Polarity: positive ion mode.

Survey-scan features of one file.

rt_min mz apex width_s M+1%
2.43 445.055 7.7e4 23 -
2.43 276.071 7.3e4 37 -
2.43 462.102 6.8e4 18 -
2.43 467.037 6.4e4 14 -
2.43 216.159 4.5e4 18 -
2.43 186.149 3.6e4 20 -
2.45 523.205 4.1e5 21 21
2.45 254.087 2.5e5 41 -
2.45 198.149 1.1e5 25 -
2.45 481.147 1.0e5 20 -
2.45 522.210 8.7e4 21 -
2.45 139.123 8.2e4 34 -
2.45 243.047 6.6e4 11 -
2.45 215.066 6.1e4 50 -
2.45 464.155 6.1e4 26 -
2.45 274.092 5.0e4 18 -
2.45 466.155 5.0e4 22 -
2.48 255.061 1.4e5 29 -
2.48 200.055 5.1e4 29 -
2.48 441.332 4.2e4 26 -
2.50 114.091 1.7e5 37 -
2.50 212.149 1.5e5 22 -
2.50 600.241 1.5e5 48 -
2.50 133.086 5.2e4 35 -
2.50 177.112 4.9e4 11 -
2.50 129.077 3.8e4 26 -
2.50 125.107 3.5e4 20 -
2.53 199.071 3.2e5 32 -
2.53 169.134 1.3e5 32 -
2.53 543.184 1.0e5 35 -
2.53 141.066 8.6e4 118 -
2.53 504.162 8.2e4 38 -
2.53 272.087 6.3e4 29 -
2.53 227.175 5.9e4 29 -
2.53 123.040 4.7e4 46 -
2.53 537.166 4.6e4 47 -
2.53 270.108 4.3e4 9 -
2.53 538.162 4.2e4 26 -
2.53 232.093 3.9e4 20 -
2.53 203.175 3.8e4 23 -
2.53 573.109 3.6e4 9 -
2.53 213.113 3.5e4 14 -
2.53 721.506 3.4e4 6 -
2.55 138.092 2.8e5 35 -
2.55 302.098 1.5e5 22 -
2.55 528.099 1.4e5 52 -
2.55 530.098 1.0e5 60 -
2.55 198.053 6.2e4 32 -
2.58 545.069 1.4e5 40 -
2.58 506.116 1.2e5 43 -
2.58 139.087 8.3e4 37 -
2.58 804.551 3.8e4 15 -
2.61 610.175 6.5e4 44 -
2.61 556.167 5.5e4 46 -
2.61 175.071 4.2e4 17 -
2.61 239.079 3.7e4 9 -
2.63 181.026 1.6e5 31 -
2.63 574.105 7.2e4 41 -
2.63 457.076 6.8e4 38 -
2.63 172.097 5.6e4 29 -
2.63 287.087 3.7e4 8 -
2.66 524.140 3.6e5 49 -
2.66 474.090 2.7e5 84 -
2.66 496.128 1.0e5 40 -
2.66 565.165 9.4e4 75 -
2.66 222.053 8.2e4 31 -
2.66 230.066 8.2e4 37 -
2.66 396.113 7.5e4 32 -
2.66 842.661 5.4e4 6 -
2.66 811.667 5.3e4 11 -
2.66 193.002 5.0e4 54 -
2.66 495.131 4.8e4 32 -
2.66 152.100 4.8e4 29 -
2.66 206.139 4.6e4 29 -
2.66 887.563 4.2e4 17 -
2.66 394.352 3.8e4 12 -
2.68 127.050 4.2e5 29 -
2.68 168.123 2.4e5 31 -
2.68 518.188 2.0e5 28 -
2.68 332.331 1.4e5 61 29
2.68 487.159 8.1e4 38 -
2.68 402.357 4.7e4 40 -
2.71 451.124 1.3e5 34 -
2.71 523.143 1.0e5 52 -
2.71 199.144 5.4e4 20 -
2.71 430.389 4.4e4 40 -
2.71 186.113 3.9e4 23 -
2.71 544.073 3.8e4 23 -
2.71 781.592 3.6e4 12 -
2.73 130.086 1.7e5 41 -
2.73 100.076 1.2e5 51 -
2.73 223.092 1.2e5 31 -
2.73 525.143 7.6e4 54 -
2.73 523.087 5.2e4 43 -
2.73 89.060 5.0e4 29 -
2.73 142.050 3.9e4 29 -
2.73 165.102 3.7e4 18 -
2.76 269.074 1.1e5 31 -
2.76 485.129 1.0e5 24 -
2.76 259.042 7.6e4 29 -
